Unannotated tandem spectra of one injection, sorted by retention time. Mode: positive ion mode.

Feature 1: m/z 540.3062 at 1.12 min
| m/z | rel. int. |
|---|---|
| 149.0226 | 639 |
| 191.0694 | 223 |
| 205.0848 | 102 |
| 209.0802 | 239 |
| 237.0533 | 57 |
| 274.2728 | 497 |
| 279.0915 | 119 |
| 279.1081 | 84 |
| 279.1573 | 244 |
| 313.1432 | 242 |
| 415.2097 | 133 |
| 457.2285 | 226 |
| 481.2350 | 300 |
| 499.2581 | 104 |
| 516.3100 | 999 |
| 516.3530 | 86 |
| 516.3735 | 71 |
| 540.3069 | 556 |

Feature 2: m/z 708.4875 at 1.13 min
| m/z | rel. int. |
|---|---|
| 133.0847 | 22 |
| 184.0722 | 276 |
| 230.2491 | 23 |
| 274.2732 | 47 |
| 327.2005 | 23 |
| 415.2072 | 26 |
| 457.2340 | 35 |
| 481.2360 | 53 |
| 505.3893 | 25 |
| 516.3082 | 155 |
| 524.3146 | 83 |
| 525.1796 | 153 |
| 540.3073 | 134 |
| 540.4120 | 32 |
| 542.3214 | 999 |
| 542.3830 | 33 |
| 691.4602 | 35 |
| 708.4847 | 471 |

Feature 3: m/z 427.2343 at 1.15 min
| m/z | rel. int. |
|---|---|
| 59.0620 | 288 |
| 119.0841 | 109 |
| 135.0808 | 197 |
| 149.0242 | 116 |
| 173.0967 | 160 |
| 199.0716 | 211 |
| 201.1263 | 158 |
| 215.1430 | 124 |
| 219.1381 | 211 |
| 256.2630 | 207 |
| 299.1596 | 266 |
| 299.1784 | 104 |
| 301.1408 | 730 |
| 313.1203 | 166 |
| 318.2981 | 999 |
| 386.2140 | 222 |
| 399.2052 | 322 |
| 399.2478 | 874 |

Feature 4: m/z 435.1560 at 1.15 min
| m/z | rel. int. |
|---|---|
| 159.0835 | 160 |
| 199.0731 | 312 |
| 208.1008 | 132 |
| 219.1383 | 166 |
| 256.2656 | 163 |
| 299.1597 | 269 |
| 301.1389 | 382 |
| 301.1501 | 216 |
| 313.1206 | 162 |
| 315.1766 | 124 |
| 318.2982 | 813 |
| 369.1785 | 245 |
| 373.1711 | 160 |
| 386.1933 | 120 |
| 399.2133 | 205 |
| 399.2517 | 721 |
| 427.3067 | 144 |
| 435.1529 | 999 |

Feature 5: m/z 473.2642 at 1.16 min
| m/z | rel. int. |
|---|---|
| 59.0624 | 539 |
| 119.0852 | 94 |
| 133.0642 | 77 |
| 135.0795 | 195 |
| 256.2686 | 63 |
| 281.1348 | 114 |
| 299.1614 | 95 |
| 301.1395 | 98 |
| 313.1205 | 82 |
| 318.2995 | 220 |
| 399.2025 | 102 |
| 399.2482 | 222 |
| 415.2076 | 606 |
| 419.1793 | 103 |
| 425.2306 | 58 |
| 435.1574 | 558 |
| 460.2664 | 999 |
| 473.2650 | 476 |

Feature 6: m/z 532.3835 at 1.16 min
| m/z | rel. int. |
|---|---|
| 124.9992 | 17 |
| 133.0846 | 15 |
| 184.0721 | 379 |
| 277.2117 | 16 |
| 301.1428 | 17 |
| 311.2548 | 15 |
| 318.3007 | 30 |
| 399.2497 | 20 |
| 403.2300 | 27 |
| 415.2106 | 104 |
| 435.1564 | 84 |
| 460.2675 | 161 |
| 473.2612 | 102 |
| 476.3128 | 62 |
| 492.7334 | 15 |
| 494.3216 | 999 |
| 515.3548 | 80 |
| 532.3816 | 245 |

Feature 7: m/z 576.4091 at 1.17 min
| m/z | rel. int. |
|---|---|
| 133.0859 | 40 |
| 177.1116 | 28 |
| 184.0724 | 207 |
| 233.1913 | 28 |
| 277.2154 | 44 |
| 311.2580 | 26 |
| 415.2113 | 97 |
| 435.1510 | 83 |
| 460.2647 | 139 |
| 473.2612 | 108 |
| 476.3124 | 63 |
| 494.3214 | 999 |
| 515.3531 | 148 |
| 532.2722 | 35 |
| 532.2828 | 28 |
| 532.3823 | 374 |
| 559.3812 | 86 |
| 576.4077 | 309 |

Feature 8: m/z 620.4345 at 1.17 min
| m/z | rel. int. |
|---|---|
| 133.0849 | 58 |
| 184.0726 | 158 |
| 233.1885 | 78 |
| 277.2167 | 110 |
| 403.2346 | 85 |
| 415.2114 | 124 |
| 435.1527 | 87 |
| 447.2578 | 72 |
| 460.2670 | 171 |
| 473.2596 | 134 |
| 476.3140 | 59 |
| 494.3209 | 999 |
| 515.3554 | 153 |
| 532.3817 | 438 |
| 559.3840 | 147 |
| 576.4081 | 616 |
| 603.4301 | 46 |
| 620.4326 | 505 |

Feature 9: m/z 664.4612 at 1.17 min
| m/z | rel. int. |
|---|---|
| 184.0728 | 123 |
| 233.1897 | 61 |
| 277.2159 | 134 |
| 415.2093 | 112 |
| 435.1543 | 135 |
| 447.2574 | 83 |
| 460.2698 | 175 |
| 473.2646 | 124 |
| 494.3235 | 999 |
| 515.3524 | 171 |
| 532.2792 | 71 |
| 532.3875 | 571 |
| 559.3810 | 194 |
| 576.4100 | 619 |
| 603.4052 | 85 |
| 620.4307 | 635 |
| 647.4374 | 108 |
| 664.4592 | 368 |

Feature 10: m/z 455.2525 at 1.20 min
| m/z | rel. int. |
|---|---|
| 59.0623 | 373 |
| 133.0657 | 44 |
| 135.0813 | 50 |
| 149.0962 | 34 |
| 199.1113 | 43 |
| 207.1013 | 165 |
| 217.1198 | 32 |
| 263.1277 | 333 |
| 321.2391 | 32 |
| 391.2742 | 31 |
| 395.9536 | 28 |
| 397.2005 | 999 |
| 423.3322 | 36 |
| 440.3555 | 40 |
| 442.2556 | 136 |
| 442.2988 | 32 |
| 442.3606 | 29 |
| 455.2558 | 106 |

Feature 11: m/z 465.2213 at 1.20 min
| m/z | rel. int. |
|---|---|
| 133.0639 | 26 |
| 159.1176 | 28 |
| 199.1104 | 43 |
| 207.1010 | 175 |
| 263.1282 | 320 |
| 321.2403 | 61 |
| 324.2135 | 24 |
| 397.1987 | 999 |
| 397.8896 | 35 |
| 405.1618 | 65 |
| 423.3218 | 62 |
| 440.3505 | 46 |
| 442.2587 | 97 |
| 442.3794 | 32 |
| 455.1559 | 42 |
| 455.1967 | 23 |
| 455.2480 | 117 |
| 465.2215 | 209 |

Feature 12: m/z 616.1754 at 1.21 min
| m/z | rel. int. |
|---|---|
| 124.9983 | 10 |
| 184.0724 | 437 |
| 258.1113 | 10 |
| 397.2010 | 17 |
| 467.3593 | 10 |
| 520.3373 | 282 |
| 526.3206 | 14 |
| 526.3365 | 11 |
| 544.3353 | 432 |
| 550.3220 | 67 |
| 566.5558 | 13 |
| 568.3380 | 999 |
| 616.1740 | 183 |

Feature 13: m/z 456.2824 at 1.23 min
| m/z | rel. int. |
|---|---|
| 59.0625 | 446 |
| 60.0660 | 83 |
| 133.0845 | 57 |
| 156.1381 | 465 |
| 165.0904 | 129 |
| 199.0727 | 144 |
| 209.1125 | 79 |
| 277.2126 | 142 |
| 299.1620 | 193 |
| 315.1790 | 609 |
| 397.1982 | 80 |
| 399.2062 | 238 |
| 399.2489 | 597 |
| 403.3180 | 56 |
| 427.3033 | 675 |
| 444.2589 | 121 |
| 444.3306 | 915 |
| 456.2832 | 999 |

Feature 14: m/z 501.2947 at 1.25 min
| m/z | rel. int. |
|---|---|
| 59.0626 | 834 |
| 184.0731 | 640 |
| 283.1741 | 64 |
| 315.1781 | 88 |
| 399.2477 | 135 |
| 401.3356 | 53 |
| 427.3032 | 164 |
| 444.3333 | 232 |
| 447.3503 | 58 |
| 456.2526 | 71 |
| 456.2850 | 333 |
| 456.3160 | 63 |
| 464.3124 | 97 |
| 465.3566 | 101 |
| 482.2001 | 458 |
| 482.3227 | 999 |
| 482.4075 | 88 |
| 501.2961 | 943 |

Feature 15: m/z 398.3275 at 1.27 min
| m/z | rel. int. |
|---|---|
| 85.0265 | 45 |
| 119.0855 | 116 |
| 120.0875 | 71 |
| 133.0648 | 176 |
| 134.0680 | 50 |
| 135.0801 | 198 |
| 136.0835 | 101 |
| 149.0225 | 395 |
| 195.0136 | 42 |
| 207.0994 | 50 |
| 209.0814 | 65 |
| 219.0553 | 75 |
| 249.1122 | 47 |
| 264.1299 | 61 |
| 274.2720 | 999 |
| 279.0916 | 128 |
| 279.1535 | 77 |
| 398.3244 | 187 |

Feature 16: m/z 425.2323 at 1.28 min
| m/z | rel. int. |
|---|---|
| 133.0633 | 384 |
| 135.0789 | 124 |
| 141.0898 | 38 |
| 149.0229 | 194 |
| 207.1019 | 69 |
| 208.1037 | 61 |
| 209.0789 | 46 |
| 219.0531 | 65 |
| 231.1006 | 76 |
| 256.2600 | 67 |
| 264.1304 | 45 |
| 274.2724 | 999 |
| 279.0925 | 77 |
| 279.1071 | 46 |
| 279.1628 | 83 |
| 291.1559 | 90 |
| 398.2015 | 260 |
| 398.3272 | 297 |

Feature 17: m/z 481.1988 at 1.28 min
| m/z | rel. int. |
|---|---|
| 133.0646 | 311 |
| 149.0211 | 67 |
| 151.0795 | 47 |
| 207.0989 | 57 |
| 219.0557 | 41 |
| 233.1116 | 60 |
| 274.2727 | 954 |
| 277.2157 | 71 |
| 279.0973 | 68 |
| 279.1096 | 72 |
| 279.1591 | 103 |
| 291.1566 | 225 |
| 295.2211 | 40 |
| 398.2005 | 344 |
| 398.3247 | 353 |
| 425.2462 | 54 |
| 425.3430 | 387 |
| 481.1985 | 999 |

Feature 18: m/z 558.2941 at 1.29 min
| m/z | rel. int. |
|---|---|
| 104.1067 | 17 |
| 146.9810 | 18 |
| 162.9541 | 10 |
| 337.2721 | 40 |
| 359.2545 | 12 |
| 481.1938 | 19 |
| 483.2454 | 481 |
| 499.2188 | 130 |
| 542.3196 | 999 |
| 542.4219 | 45 |
| 558.2921 | 744 |

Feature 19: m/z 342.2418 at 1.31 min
| m/z | rel. int. |
|---|---|
| 119.1014 | 51 |
| 132.6508 | 107 |
| 133.0649 | 999 |

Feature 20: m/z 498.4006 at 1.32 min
| m/z | rel. int. |
|---|---|
| 124.9965 | 20 |
| 133.0856 | 35 |
| 159.0227 | 29 |
| 184.0730 | 463 |
| 258.1073 | 15 |
| 306.2748 | 16 |
| 311.2603 | 13 |
| 327.1997 | 37 |
| 337.2711 | 215 |
| 371.1988 | 154 |
| 417.2498 | 17 |
| 424.1721 | 15 |
| 424.3421 | 415 |
| 476.3128 | 63 |
| 478.2952 | 260 |
| 481.3753 | 19 |
| 494.3223 | 999 |
| 498.4003 | 125 |

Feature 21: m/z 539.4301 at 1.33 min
| m/z | rel. int. |
|---|---|
| 184.0730 | 312 |
| 327.2048 | 105 |
| 337.1984 | 28 |
| 337.2748 | 156 |
| 371.1992 | 206 |
| 415.2100 | 29 |
| 424.3399 | 360 |
| 457.2329 | 137 |
| 476.3176 | 94 |
| 478.2980 | 221 |
| 481.3755 | 52 |
| 494.3234 | 999 |
| 498.4005 | 179 |
| 502.3197 | 34 |
| 503.3448 | 44 |
| 516.3037 | 281 |
| 516.3577 | 81 |
| 521.4171 | 45 |

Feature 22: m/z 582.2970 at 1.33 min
| m/z | rel. int. |
|---|---|
| 184.0730 | 108 |
| 327.2047 | 63 |
| 337.2701 | 204 |
| 371.2003 | 128 |
| 415.2070 | 51 |
| 424.3395 | 365 |
| 457.2311 | 122 |
| 471.2597 | 52 |
| 476.3119 | 89 |
| 478.2852 | 94 |
| 478.3138 | 89 |
| 481.3716 | 96 |
| 494.3220 | 995 |
| 498.3968 | 177 |
| 516.3092 | 180 |
| 523.2189 | 87 |
| 539.3752 | 61 |
| 582.2910 | 999 |

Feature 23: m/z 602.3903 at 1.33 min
| m/z | rel. int. |
|---|---|
| 184.0730 | 239 |
| 337.2704 | 89 |
| 371.2002 | 71 |
| 424.3401 | 200 |
| 457.2306 | 98 |
| 476.3088 | 109 |
| 478.2930 | 156 |
| 494.3216 | 846 |
| 498.3984 | 99 |
| 516.3036 | 194 |
| 523.2193 | 209 |
| 531.2435 | 361 |
| 544.3381 | 998 |
| 573.3955 | 138 |
| 582.2932 | 999 |
| 590.3196 | 678 |
| 590.4242 | 494 |
| 602.3885 | 101 |

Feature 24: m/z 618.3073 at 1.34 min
| m/z | rel. int. |
|---|---|
| 184.0724 | 271 |
| 337.2729 | 84 |
| 424.3368 | 195 |
| 478.3026 | 72 |
| 494.3210 | 560 |
| 516.2991 | 133 |
| 523.2183 | 108 |
| 526.3278 | 103 |
| 531.2437 | 177 |
| 544.3384 | 999 |
| 558.2849 | 106 |
| 573.3951 | 141 |
| 582.2908 | 527 |
| 590.3188 | 498 |
| 590.4271 | 324 |
| 602.3289 | 185 |
| 602.3992 | 88 |
| 618.3047 | 976 |

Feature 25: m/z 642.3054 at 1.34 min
| m/z | rel. int. |
|---|---|
| 184.0725 | 83 |
| 337.2049 | 65 |
| 424.3352 | 83 |
| 473.1986 | 92 |
| 494.3250 | 315 |
| 502.2599 | 99 |
| 516.3130 | 118 |
| 531.2477 | 150 |
| 544.3361 | 740 |
| 558.2873 | 208 |
| 582.2945 | 443 |
| 590.3174 | 210 |
| 590.4261 | 231 |
| 602.3298 | 128 |
| 602.3850 | 70 |
| 618.1770 | 62 |
| 618.3068 | 999 |
| 642.3008 | 139 |

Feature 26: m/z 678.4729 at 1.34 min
| m/z | rel. int. |
|---|---|
| 343.1926 | 94 |
| 473.1924 | 107 |
| 494.3230 | 302 |
| 502.2567 | 112 |
| 516.3222 | 102 |
| 531.2534 | 128 |
| 544.3365 | 667 |
| 558.2859 | 230 |
| 582.2881 | 539 |
| 590.3167 | 311 |
| 590.4295 | 156 |
| 602.3345 | 230 |
| 602.3908 | 101 |
| 618.1749 | 169 |
| 618.3030 | 999 |
| 642.3011 | 339 |
| 661.4508 | 102 |
| 678.4733 | 885 |

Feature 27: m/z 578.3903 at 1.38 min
| m/z | rel. int. |
|---|---|
| 184.0732 | 174 |
| 451.1625 | 23 |
| 502.3263 | 51 |
| 520.3386 | 999 |
| 526.3282 | 31 |
| 544.3382 | 294 |
| 561.2731 | 21 |
| 578.3906 | 88 |

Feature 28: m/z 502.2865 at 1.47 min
| m/z | rel. int. |
|---|---|
| 125.0001 | 16 |
| 133.0863 | 13 |
| 165.0891 | 13 |
| 184.0733 | 476 |
| 247.2048 | 10 |
| 287.2363 | 14 |
| 291.2308 | 18 |
| 313.2737 | 20 |
| 330.2758 | 14 |
| 359.2065 | 35 |
| 361.2732 | 151 |
| 443.2729 | 26 |
| 478.3250 | 50 |
| 484.2815 | 81 |
| 485.2892 | 12 |
| 485.3456 | 95 |
| 496.3394 | 999 |
| 502.2916 | 532 |

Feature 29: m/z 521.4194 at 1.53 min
| m/z | rel. int. |
|---|---|
| 104.1081 | 40 |
| 124.9991 | 14 |
| 146.9820 | 49 |
| 184.0726 | 238 |
| 185.0761 | 60 |
| 313.2739 | 135 |
| 441.3173 | 21 |
| 458.3453 | 20 |
| 459.2478 | 404 |
| 503.3285 | 77 |
| 518.3204 | 999 |
| 521.4188 | 24 |

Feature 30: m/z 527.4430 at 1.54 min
| m/z | rel. int. |
|---|---|
| 59.0628 | 19 |
| 184.0725 | 217 |
| 185.0755 | 58 |
| 313.2726 | 37 |
| 441.3179 | 12 |
| 458.3419 | 12 |
| 459.2482 | 150 |
| 503.3322 | 96 |
| 503.4033 | 10 |
| 518.3190 | 452 |
| 521.3413 | 999 |
| 521.4232 | 17 |

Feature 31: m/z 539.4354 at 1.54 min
| m/z | rel. int. |
|---|---|
| 184.0729 | 124 |
| 185.0754 | 50 |
| 313.2743 | 36 |
| 391.3538 | 13 |
| 441.3148 | 13 |
| 458.3457 | 10 |
| 459.2490 | 133 |
| 467.3831 | 21 |
| 503.3300 | 80 |
| 503.4099 | 34 |
| 504.4052 | 14 |
| 518.3182 | 523 |
| 520.3520 | 15 |
| 521.3416 | 999 |
| 521.4180 | 55 |
| 527.3545 | 22 |
| 527.4610 | 15 |

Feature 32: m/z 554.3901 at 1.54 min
| m/z | rel. int. |
|---|---|
| 184.0728 | 235 |
| 185.0757 | 24 |
| 313.2730 | 30 |
| 459.2494 | 175 |
| 485.3987 | 23 |
| 496.3400 | 328 |
| 503.3309 | 89 |
| 503.4113 | 39 |
| 504.4268 | 15 |
| 518.3188 | 446 |
| 519.4004 | 22 |
| 521.3420 | 999 |
| 521.4124 | 74 |
| 522.4221 | 34 |
| 527.4388 | 40 |
| 539.3721 | 16 |
| 539.4260 | 22 |
| 554.3870 | 46 |

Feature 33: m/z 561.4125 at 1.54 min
| m/z | rel. int. |
|---|---|
| 184.0721 | 294 |
| 185.0725 | 16 |
| 313.2723 | 27 |
| 391.3471 | 19 |
| 459.2459 | 101 |
| 496.3383 | 538 |
| 503.3376 | 59 |
| 503.3617 | 18 |
| 504.4067 | 17 |
| 518.3201 | 450 |
| 519.4053 | 28 |
| 521.3419 | 999 |
| 521.4154 | 73 |
| 539.3558 | 24 |
| 539.4310 | 35 |
| 554.3922 | 77 |
| 554.4562 | 15 |
| 561.4067 | 800 |

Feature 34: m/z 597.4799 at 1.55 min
| m/z | rel. int. |
|---|---|
| 59.0629 | 42 |
| 184.0720 | 117 |
| 313.2745 | 32 |
| 459.2469 | 95 |
| 496.3387 | 367 |
| 503.3338 | 49 |
| 503.4015 | 22 |
| 518.3217 | 328 |
| 521.3415 | 737 |
| 521.4167 | 51 |
| 527.3536 | 15 |
| 527.4294 | 11 |
| 539.3782 | 20 |
| 539.4301 | 15 |
| 554.3884 | 44 |
| 559.6276 | 14 |
| 561.2911 | 29 |
| 561.4047 | 999 |

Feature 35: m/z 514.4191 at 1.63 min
| m/z | rel. int. |
|---|---|
| 124.9995 | 89 |
| 133.0856 | 13 |
| 184.0733 | 999 |
| 258.1119 | 18 |
| 313.2722 | 84 |
| 328.2035 | 24 |
| 329.2072 | 17 |
| 419.2527 | 22 |
| 478.3262 | 189 |
| 496.3380 | 647 |
| 497.3997 | 14 |
| 514.4208 | 94 |

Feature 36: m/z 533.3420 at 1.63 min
| m/z | rel. int. |
|---|---|
| 133.0863 | 27 |
| 177.1114 | 20 |
| 184.0726 | 554 |
| 313.2723 | 75 |
| 327.1959 | 29 |
| 328.2039 | 90 |
| 329.2028 | 144 |
| 392.2706 | 14 |
| 415.3510 | 17 |
| 419.2548 | 27 |
| 443.3887 | 19 |
| 478.3257 | 302 |
| 479.4143 | 18 |
| 496.3381 | 999 |
| 497.3969 | 39 |
| 514.3121 | 32 |
| 514.4177 | 461 |
| 533.3425 | 664 |

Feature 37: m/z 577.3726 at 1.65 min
| m/z | rel. int. |
|---|---|
| 146.9800 | 17 |
| 184.0749 | 14 |
| 283.1739 | 10 |
| 327.1966 | 11 |
| 363.2875 | 20 |
| 371.2264 | 205 |
| 498.3405 | 36 |
| 503.3995 | 16 |
| 509.2618 | 384 |
| 521.4175 | 22 |
| 539.4158 | 55 |
| 554.6771 | 13 |
| 556.2742 | 14 |
| 556.4385 | 999 |
| 568.3351 | 871 |
| 568.4483 | 20 |
| 575.5312 | 11 |
| 577.3694 | 830 |

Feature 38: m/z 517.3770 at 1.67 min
| m/z | rel. int. |
|---|---|
| 133.0859 | 15 |
| 177.1119 | 17 |
| 283.1755 | 18 |
| 327.2018 | 231 |
| 459.2477 | 11 |
| 495.3875 | 92 |
| 512.4148 | 979 |
| 515.7327 | 11 |
| 517.3698 | 999 |

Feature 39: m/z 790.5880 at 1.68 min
| m/z | rel. int. |
|---|---|
| 133.0851 | 41 |
| 177.1122 | 28 |
| 221.1384 | 11 |
| 327.2004 | 13 |
| 475.2214 | 121 |
| 496.3388 | 9 |
| 512.4135 | 90 |
| 517.3700 | 242 |
| 518.3213 | 22 |
| 534.2944 | 664 |
| 534.3456 | 68 |
| 591.3549 | 120 |
| 773.5551 | 14 |
| 790.5866 | 999 |

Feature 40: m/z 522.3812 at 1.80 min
| m/z | rel. int. |
|---|---|
| 86.0975 | 27 |
| 104.1081 | 159 |
| 124.9996 | 40 |
| 184.0733 | 999 |
| 258.1094 | 21 |
| 339.2890 | 43 |
| 435.1684 | 16 |
| 445.2703 | 18 |
| 504.3442 | 351 |
| 520.6868 | 41 |

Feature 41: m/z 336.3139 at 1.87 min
| m/z | rel. int. |
|---|---|
| 55.0552 | 11 |
| 57.0707 | 23 |
| 59.0600 | 18 |
| 59.0659 | 20 |
| 71.0868 | 13 |
| 89.0617 | 108 |
| 107.0679 | 11 |
| 107.0719 | 21 |
| 119.0864 | 34 |
| 123.1245 | 17 |
| 133.0841 | 91 |
| 142.1248 | 12 |
| 151.0961 | 999 |
| 169.1623 | 13 |
| 319.2799 | 165 |

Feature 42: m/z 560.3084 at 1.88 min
| m/z | rel. int. |
|---|---|
| 104.1074 | 10 |
| 146.9818 | 16 |
| 339.2889 | 50 |
| 441.2390 | 10 |
| 485.2628 | 601 |
| 501.2332 | 63 |
| 510.3538 | 80 |
| 544.3366 | 999 |
| 560.3102 | 358 |

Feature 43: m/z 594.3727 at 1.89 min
| m/z | rel. int. |
|---|---|
| 184.0726 | 153 |
| 300.2583 | 11 |
| 339.2896 | 37 |
| 441.2403 | 15 |
| 485.2621 | 516 |
| 501.2350 | 214 |
| 510.3545 | 77 |
| 535.2770 | 60 |
| 541.4609 | 12 |
| 542.6016 | 10 |
| 544.3356 | 987 |
| 559.4640 | 25 |
| 560.3101 | 999 |
| 560.4033 | 77 |
| 576.4687 | 14 |
| 594.3684 | 556 |

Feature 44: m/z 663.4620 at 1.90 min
| m/z | rel. int. |
|---|---|
| 133.0858 | 24 |
| 177.1119 | 23 |
| 415.2589 | 12 |
| 459.2781 | 219 |
| 614.4813 | 25 |
| 641.4804 | 25 |
| 658.5096 | 999 |
| 663.4632 | 309 |

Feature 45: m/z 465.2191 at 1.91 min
| m/z | rel. int. |
|---|---|
| 59.0626 | 53 |
| 119.0848 | 282 |
| 129.0714 | 117 |
| 131.0846 | 92 |
| 165.0429 | 57 |
| 197.0697 | 250 |
| 213.0516 | 52 |
| 220.1222 | 334 |
| 223.1482 | 117 |
| 225.0684 | 64 |
| 235.1472 | 999 |
| 237.1646 | 314 |
| 259.0123 | 77 |
| 281.1050 | 60 |
| 299.1168 | 111 |
| 313.1433 | 104 |
| 331.1462 | 572 |
| 430.3588 | 66 |

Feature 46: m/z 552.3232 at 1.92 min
| m/z | rel. int. |
|---|---|
| 88.1132 | 12 |
| 146.9812 | 40 |
| 227.1290 | 13 |
| 235.1467 | 28 |
| 327.2503 | 15 |
| 327.2885 | 102 |
| 331.1453 | 14 |
| 371.2418 | 44 |
| 465.2200 | 12 |
| 473.2628 | 350 |
| 497.3496 | 28 |
| 532.3352 | 999 |
| 532.3848 | 78 |
| 552.3182 | 37 |

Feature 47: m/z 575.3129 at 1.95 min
| m/z | rel. int. |
|---|---|
| 59.0633 | 16 |
| 177.1122 | 16 |
| 184.0722 | 62 |
| 371.2280 | 158 |
| 372.2307 | 126 |
| 373.2320 | 131 |
| 553.4277 | 36 |
| 554.3574 | 30 |
| 555.4380 | 49 |
| 557.4509 | 22 |
| 570.4553 | 775 |
| 571.4582 | 22 |
| 572.3697 | 533 |
| 572.4621 | 999 |
| 573.5898 | 17 |
| 575.3109 | 90 |

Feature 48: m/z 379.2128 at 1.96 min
| m/z | rel. int. |
|---|---|
| 56.9661 | 11 |
| 127.0834 | 16 |
| 319.1905 | 257 |
| 319.2106 | 14 |
| 337.2048 | 589 |
| 355.2169 | 154 |
| 360.2192 | 36 |
| 361.3183 | 36 |
| 376.2652 | 19 |
| 376.3191 | 999 |

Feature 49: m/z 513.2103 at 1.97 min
| m/z | rel. int. |
|---|---|
| 147.0199 | 23 |
| 165.0304 | 103 |
| 183.0409 | 154 |
| 184.0734 | 26 |
| 211.1302 | 30 |
| 215.0829 | 22 |
| 229.0017 | 442 |
| 319.1956 | 33 |
| 337.2031 | 141 |
| 376.3163 | 188 |
| 379.1063 | 72 |
| 379.2506 | 152 |
| 417.1529 | 23 |
| 435.1672 | 999 |
| 457.1501 | 505 |
| 491.2308 | 95 |
| 491.3662 | 229 |
| 513.2100 | 188 |

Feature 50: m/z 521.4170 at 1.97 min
| m/z | rel. int. |
|---|---|
| 184.0721 | 132 |
| 213.0503 | 92 |
| 229.0011 | 144 |
| 259.0108 | 123 |
| 337.2013 | 56 |
| 376.3179 | 132 |
| 379.1040 | 68 |
| 379.2517 | 135 |
| 401.1956 | 118 |
| 435.1700 | 837 |
| 457.1486 | 999 |
| 465.1796 | 362 |
| 491.2260 | 96 |
| 491.3716 | 208 |
| 503.4034 | 82 |
| 513.2134 | 345 |
| 513.3616 | 414 |
| 521.4174 | 41 |

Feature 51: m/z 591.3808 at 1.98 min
| m/z | rel. int. |
|---|---|
| 133.0857 | 37 |
| 177.1109 | 36 |
| 239.1484 | 14 |
| 283.1751 | 19 |
| 327.2006 | 403 |
| 509.4027 | 76 |
| 526.4305 | 999 |
| 591.3850 | 335 |

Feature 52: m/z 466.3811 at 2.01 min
| m/z | rel. int. |
|---|---|
| 165.0301 | 188 |
| 183.0408 | 169 |
| 229.0017 | 458 |
| 235.1493 | 76 |
| 236.1530 | 96 |
| 279.2307 | 363 |
| 305.2459 | 70 |
| 319.2607 | 99 |
| 332.1478 | 67 |
| 379.1039 | 124 |
| 389.3424 | 144 |
| 395.3336 | 103 |
| 403.3551 | 999 |
| 413.3404 | 662 |
| 431.3501 | 551 |
| 435.1689 | 780 |
| 435.3470 | 98 |
| 449.3610 | 787 |

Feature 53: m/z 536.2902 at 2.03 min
| m/z | rel. int. |
|---|---|
| 133.0860 | 33 |
| 177.1115 | 44 |
| 183.0410 | 19 |
| 184.0727 | 41 |
| 195.1249 | 13 |
| 229.0027 | 54 |
| 239.1488 | 20 |
| 283.1749 | 541 |
| 379.1055 | 12 |
| 435.1681 | 156 |
| 465.3777 | 188 |
| 480.8641 | 13 |
| 482.3616 | 359 |
| 482.4038 | 999 |
| 491.2303 | 37 |
| 501.3932 | 32 |
| 519.4037 | 31 |
| 536.2894 | 38 |

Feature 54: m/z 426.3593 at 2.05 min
| m/z | rel. int. |
|---|---|
| 85.0292 | 89 |
| 145.0920 | 64 |
| 147.0786 | 69 |
| 151.0968 | 97 |
| 159.1251 | 77 |
| 175.1453 | 109 |
| 211.0481 | 66 |
| 240.1458 | 47 |
| 285.2251 | 116 |
| 303.2310 | 415 |
| 319.2941 | 170 |
| 336.3018 | 49 |
| 336.3199 | 259 |
| 353.1865 | 957 |
| 353.3180 | 367 |
| 354.3740 | 57 |
| 374.3047 | 999 |
| 426.3547 | 489 |

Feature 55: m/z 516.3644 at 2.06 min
| m/z | rel. int. |
|---|---|
| 124.9995 | 66 |
| 184.0733 | 999 |
| 258.1095 | 16 |
| 327.2884 | 74 |
| 433.2697 | 23 |
| 457.2888 | 20 |
| 492.3429 | 190 |
| 510.3540 | 977 |
| 516.3622 | 68 |

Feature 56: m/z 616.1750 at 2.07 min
| m/z | rel. int. |
|---|---|
| 133.0849 | 26 |
| 177.1111 | 30 |
| 371.2253 | 13 |
| 415.2520 | 245 |
| 451.2197 | 18 |
| 473.2598 | 16 |
| 492.3453 | 23 |
| 510.3536 | 92 |
| 516.3624 | 25 |
| 531.2681 | 23 |
| 531.3866 | 135 |
| 532.3392 | 35 |
| 557.1647 | 16 |
| 579.4859 | 12 |
| 597.4539 | 36 |
| 614.3370 | 17 |
| 614.4817 | 999 |
| 616.1738 | 114 |

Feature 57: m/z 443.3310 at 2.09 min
| m/z | rel. int. |
|---|---|
| 133.0855 | 61 |
| 151.0955 | 18 |
| 177.1116 | 35 |
| 195.1206 | 29 |
| 239.1486 | 775 |
| 244.9979 | 13 |
| 271.2037 | 16 |
| 279.1131 | 12 |
| 321.0265 | 27 |
| 335.1680 | 13 |
| 335.2933 | 41 |
| 352.3181 | 44 |
| 377.0900 | 43 |
| 421.3496 | 314 |
| 433.1533 | 231 |
| 438.2986 | 44 |
| 438.3767 | 614 |
| 443.3329 | 999 |

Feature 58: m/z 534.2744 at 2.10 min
| m/z | rel. int. |
|---|---|
| 146.9809 | 21 |
| 244.9984 | 20 |
| 321.0274 | 26 |
| 327.2886 | 54 |
| 335.1760 | 18 |
| 377.0895 | 85 |
| 429.2373 | 11 |
| 433.1525 | 550 |
| 473.2627 | 565 |
| 475.2695 | 37 |
| 478.2104 | 32 |
| 487.3586 | 12 |
| 489.2148 | 32 |
| 493.3445 | 22 |
| 511.3561 | 236 |
| 532.2711 | 45 |
| 532.3358 | 999 |
| 534.2731 | 317 |

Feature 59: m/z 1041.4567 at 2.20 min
| m/z | rel. int. |
|---|---|
| 510.3540 | 395 |
| 511.3572 | 290 |
| 547.3325 | 36 |
| 553.2552 | 999 |
| 760.5763 | 317 |
| 1041.4619 | 395 |

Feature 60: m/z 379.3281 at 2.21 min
| m/z | rel. int. |
|---|---|
| 133.0874 | 132 |
| 147.0185 | 270 |
| 165.0315 | 166 |
| 175.0077 | 84 |
| 175.0175 | 40 |
| 177.1066 | 51 |
| 195.1214 | 311 |
| 235.0697 | 58 |
| 254.9734 | 97 |
| 292.9902 | 91 |
| 313.2066 | 184 |
| 321.0299 | 527 |
| 331.2134 | 97 |
| 377.0900 | 999 |
| 377.1215 | 44 |
| 377.1975 | 285 |
| 377.2650 | 359 |
| 377.3064 | 519 |

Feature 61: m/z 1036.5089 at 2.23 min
| m/z | rel. int. |
|---|---|
| 119.0859 | 39 |
| 133.0646 | 19 |
| 235.1474 | 14 |
| 263.1274 | 24 |
| 307.1169 | 23 |
| 397.2001 | 56 |
| 411.1803 | 36 |
| 472.2862 | 14 |
| 492.3438 | 16 |
| 506.3590 | 12 |
| 510.3543 | 183 |
| 531.1671 | 27 |
| 531.2734 | 999 |
| 531.3840 | 64 |
| 547.2681 | 18 |
| 548.2989 | 233 |
| 1036.5045 | 128 |

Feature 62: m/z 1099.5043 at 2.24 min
| m/z | rel. int. |
|---|---|
| 263.1281 | 16 |
| 307.1182 | 16 |
| 397.1995 | 59 |
| 411.1814 | 28 |
| 506.3551 | 19 |
| 510.3540 | 102 |
| 531.1686 | 18 |
| 531.2728 | 947 |
| 531.3800 | 50 |
| 547.2650 | 27 |
| 548.2980 | 306 |
| 569.2277 | 999 |
| 783.4047 | 11 |
| 1036.5068 | 253 |
| 1039.6522 | 11 |
| 1099.4944 | 232 |

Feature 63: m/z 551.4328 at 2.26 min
| m/z | rel. int. |
|---|---|
| 119.0848 | 102 |
| 120.0874 | 58 |
| 184.0731 | 63 |
| 313.2058 | 148 |
| 321.0300 | 120 |
| 331.2141 | 144 |
| 373.2689 | 91 |
| 377.0908 | 296 |
| 379.0958 | 100 |
| 399.3066 | 857 |
| 433.1544 | 176 |
| 435.1613 | 69 |
| 489.2185 | 156 |
| 489.3457 | 65 |
| 491.2219 | 129 |
| 508.3736 | 999 |
| 534.2817 | 152 |
| 551.4344 | 103 |

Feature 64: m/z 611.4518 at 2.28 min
| m/z | rel. int. |
|---|---|
| 263.1266 | 22 |
| 313.2045 | 31 |
| 331.2167 | 33 |
| 397.1996 | 25 |
| 411.1825 | 11 |
| 531.2728 | 190 |
| 551.4357 | 47 |
| 553.2579 | 170 |
| 558.4626 | 10 |
| 569.2306 | 44 |
| 569.4216 | 14 |
| 576.3295 | 297 |
| 576.4711 | 29 |
| 589.3273 | 999 |
| 589.4309 | 162 |
| 594.4766 | 27 |

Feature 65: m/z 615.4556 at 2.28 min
| m/z | rel. int. |
|---|---|
| 313.2068 | 41 |
| 331.2145 | 69 |
| 337.2353 | 39 |
| 508.3699 | 21 |
| 524.3636 | 20 |
| 531.2745 | 179 |
| 551.4362 | 60 |
| 553.2545 | 198 |
| 562.4839 | 20 |
| 569.2344 | 30 |
| 576.3313 | 302 |
| 576.4739 | 54 |
| 589.3260 | 999 |
| 589.4310 | 169 |
| 594.4760 | 44 |
| 611.4242 | 38 |
| 611.5019 | 33 |
| 615.4577 | 876 |

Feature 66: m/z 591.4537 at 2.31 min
| m/z | rel. int. |
|---|---|
| 59.0629 | 25 |
| 133.0859 | 25 |
| 177.1120 | 26 |
| 283.1757 | 14 |
| 327.1998 | 17 |
| 339.2497 | 20 |
| 371.2268 | 311 |
| 487.2801 | 36 |
| 546.3510 | 119 |
| 567.4451 | 44 |
| 574.4568 | 12 |
| 582.6077 | 14 |
| 584.4717 | 999 |
| 591.4565 | 269 |

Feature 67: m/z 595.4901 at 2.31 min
| m/z | rel. int. |
|---|---|
| 279.2307 | 16 |
| 311.2177 | 20 |
| 339.2512 | 56 |
| 371.2278 | 230 |
| 391.3560 | 23 |
| 405.3748 | 19 |
| 435.3434 | 30 |
| 487.2778 | 20 |
| 546.3527 | 99 |
| 559.4713 | 66 |
| 560.4694 | 39 |
| 567.4487 | 45 |
| 574.4431 | 18 |
| 577.4806 | 126 |
| 584.4714 | 999 |
| 591.3339 | 284 |
| 591.4582 | 621 |
| 595.4861 | 89 |

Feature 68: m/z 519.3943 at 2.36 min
| m/z | rel. int. |
|---|---|
| 151.0965 | 536 |
| 239.1595 | 118 |
| 301.2172 | 84 |
| 333.2983 | 474 |
| 337.2083 | 72 |
| 350.2996 | 42 |
| 350.3260 | 316 |
| 378.0952 | 42 |
| 378.2010 | 42 |
| 378.2283 | 54 |
| 378.2708 | 445 |
| 378.3026 | 54 |
| 378.3307 | 42 |
| 378.3549 | 488 |
| 459.1996 | 97 |
| 460.2544 | 46 |
| 502.4049 | 48 |
| 519.3965 | 999 |

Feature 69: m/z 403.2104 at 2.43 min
| m/z | rel. int. |
|---|---|
| 133.0409 | 73 |
| 149.0239 | 116 |
| 150.0305 | 233 |
| 220.1243 | 722 |
| 222.1402 | 95 |
| 235.1509 | 487 |
| 237.1600 | 49 |
| 343.2032 | 392 |
| 403.2131 | 999 |

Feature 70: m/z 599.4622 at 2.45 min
| m/z | rel. int. |
|---|---|
| 184.0732 | 33 |
| 185.0776 | 14 |
| 508.3668 | 73 |
| 525.3752 | 18 |
| 526.3765 | 999 |
| 581.4591 | 11 |
| 587.5660 | 12 |
| 589.3277 | 244 |
| 589.4298 | 882 |
| 599.4632 | 325 |

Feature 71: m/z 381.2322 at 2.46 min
| m/z | rel. int. |
|---|---|
| 161.0295 | 41 |
| 223.1605 | 72 |
| 321.2133 | 115 |
| 339.2189 | 999 |
| 357.2521 | 60 |
| 363.2472 | 122 |
| 381.2368 | 219 |

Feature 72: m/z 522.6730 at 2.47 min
| m/z | rel. int. |
|---|---|
| 104.1085 | 12 |
| 133.0852 | 69 |
| 177.1107 | 76 |
| 184.0737 | 50 |
| 195.1233 | 16 |
| 239.1483 | 26 |
| 283.1745 | 754 |
| 339.2195 | 56 |
| 357.2296 | 12 |
| 381.2645 | 29 |
| 479.3933 | 179 |
| 496.3361 | 77 |
| 496.4191 | 999 |

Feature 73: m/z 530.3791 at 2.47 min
| m/z | rel. int. |
|---|---|
| 104.1063 | 14 |
| 177.1108 | 42 |
| 184.0728 | 51 |
| 195.1211 | 18 |
| 239.1465 | 24 |
| 283.1750 | 515 |
| 339.2182 | 44 |
| 381.2701 | 46 |
| 427.2767 | 20 |
| 471.3064 | 123 |
| 479.3924 | 161 |
| 496.3414 | 84 |
| 496.3675 | 15 |
| 496.4198 | 999 |
| 506.3684 | 17 |
| 522.3475 | 50 |
| 522.3649 | 31 |
| 530.3770 | 410 |

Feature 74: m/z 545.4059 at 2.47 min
| m/z | rel. int. |
|---|---|
| 177.1120 | 16 |
| 179.0303 | 16 |
| 184.0728 | 25 |
| 283.1746 | 400 |
| 339.2207 | 36 |
| 341.3038 | 37 |
| 347.3138 | 21 |
| 427.2750 | 22 |
| 471.3040 | 225 |
| 479.3940 | 139 |
| 485.2167 | 18 |
| 496.3344 | 88 |
| 496.3799 | 40 |
| 496.4189 | 804 |
| 522.3516 | 78 |
| 530.2817 | 18 |
| 530.3759 | 535 |
| 545.4004 | 999 |

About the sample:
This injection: run type: pooled QC
Title: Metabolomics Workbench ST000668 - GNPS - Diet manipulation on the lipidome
